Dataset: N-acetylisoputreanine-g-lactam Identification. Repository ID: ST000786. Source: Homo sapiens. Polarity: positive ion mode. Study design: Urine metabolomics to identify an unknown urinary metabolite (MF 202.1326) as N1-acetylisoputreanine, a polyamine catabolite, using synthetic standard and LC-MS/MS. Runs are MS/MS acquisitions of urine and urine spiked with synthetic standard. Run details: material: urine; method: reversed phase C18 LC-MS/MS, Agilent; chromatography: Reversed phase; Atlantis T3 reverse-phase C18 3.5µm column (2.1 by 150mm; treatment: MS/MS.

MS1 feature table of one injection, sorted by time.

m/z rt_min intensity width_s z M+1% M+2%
131.984 19.18 1.5e3 22 - - -
182.082 19.19 1.4e3 7 - - -
130.090 19.23 2.4e3 13 - - -
127.042 19.23 2.0e3 3 - - -
118.017 19.23 2.0e3 91 - - -
388.983 19.25 1.6e3 145 - - -
100.398 19.26 1.8e3 7 - - -
183.077 19.26 1.6e3 4 - - -
61.281 19.26 1.4e3 4 - - -
139.052 19.27 3.0e3 8 - - -
117.069 19.28 2.8e3 8 - - -
111.056 19.28 1.8e3 8 - - -
144.103 19.29 2.7e3 26 - - -
87.093 19.29 1.4e3 9 - - -
99.090 19.30 2.2e3 39 - - -
168.070 19.30 1.8e3 81 - - -
61.228 19.30 1.8e3 5 - - -
84.035 19.30 1.7e3 7 - - -
133.103 19.30 1.7e3 7 - - -
91.043 19.30 1.6e3 28 - - -
202.050 19.30 1.4e3 10 - - -
219.996 19.30 1.4e3 3 - - -
116.107 19.31 2.5e3 10 - - -
181.075 19.31 2.0e3 11 - - -
112.112 19.32 1.5e3 150 - - -
107.028 19.33 1.6e3 13 - - -
100.350 19.34 2.3e3 7 - - -
151.097 19.36 1.3e3 8 - - -
145.047 19.39 2.4e3 4 - - -
158.977 19.39 1.8e3 4 - - -
116.972 19.39 1.5e3 17 - - -
101.060 19.40 2.9e3 3 - - -
158.974 19.40 1.8e3 9 - - -
130.092 19.41 2.7e3 11 - - -
127.041 19.41 1.9e3 18 - - -
223.000 19.41 1.5e3 29 - - -
183.079 19.42 1.7e3 4 - - -
146.978 19.42 1.3e3 29 - - -
110.037 19.44 2.4e3 18 - - -
160.099 19.44 1.8e3 7 - - -
61.267 19.44 1.8e3 7 - - -
130.088 19.46 2.4e3 10 - - -
133.105 19.46 1.8e3 13 - - -
194.997 19.46 1.6e3 6 - - -
117.072 19.47 2.7e3 17 - - -
183.082 19.47 1.7e3 9 - - -
102.054 19.48 2.4e3 35 - - -
153.072 19.48 2.1e3 29 - - -
84.030 19.48 1.7e3 19 - - -
138.061 19.48 1.6e3 21 - - -
145.045 19.49 2.9e3 4 - - -
189.056 19.49 2.1e3 13 - - -
388.985 19.49 1.5e3 8 - - -
100.931 19.50 1.8e3 9 - - -
105.038 19.51 2.5e3 12 - - -
121.169 19.51 2.2e3 976 - - -
129.054 19.53 1.8e3 4 - - -
160.096 19.53 1.6e3 7 - - -
255.029 19.53 1.3e3 15 - - -
189.055 19.56 2.0e3 26 - - -
141.099 19.58 1.5e3 9 - - -
299.022 19.58 1.4e3 27 - - -
131.072 19.59 1.3e3 3 - - -
107.022 19.60 1.4e3 9 - - -
129.107 19.61 1.9e3 9 - - -
202.052 19.61 1.6e3 8 - - -
111.057 19.61 1.3e3 9 - - -
113.061 19.62 1.9e3 117 - - -
129.015 19.62 1.4e3 7 - - -
185.047 19.63 1.8e3 21 - - -
160.098 19.63 1.7e3 11 - - -
135.099 19.64 1.4e3 3 - - -
239.153 19.64 1.4e3 9 - - -
163.044 19.65 2.7e3 101 - - -
212.968 19.67 2.6e3 45 - - -
100.354 19.67 2.3e3 5 - - -
207.115 19.67 2.2e3 7 - - -
185.050 19.68 1.6e3 12 - - -
100.529 19.68 1.4e3 5 - - -
145.083 19.69 1.8e3 5 - - -
89.063 19.71 2.3e3 66 - - -
129.060 19.71 1.9e3 7 - - -
130.089 19.72 2.2e3 9 - - -
146.082 19.73 2.3e3 14 - - -
129.015 19.73 1.5e3 14 - - -
152.101 19.75 2.3e3 6 - - -
138.058 19.75 2.1e3 27 - - -
61.224 19.75 2.0e3 6 - - -
106.086 19.75 1.5e3 11 - - -
133.104 19.77 2.1e3 18 - - -
131.984 19.77 1.5e3 31 - - -
111.058 19.77 1.4e3 21 - - -
160.143 19.78 1.5e3 4 - - -
141.100 19.79 1.5e3 5 - - -
145.053 19.80 2.7e3 8 - - -
73.065 19.82 2.3e3 106 - - -
107.024 19.82 1.4e3 16 - - -
207.114 19.83 2.1e3 118 - - -
138.063 19.83 1.8e3 6 - - -
113.063 19.83 1.8e3 7 - - -
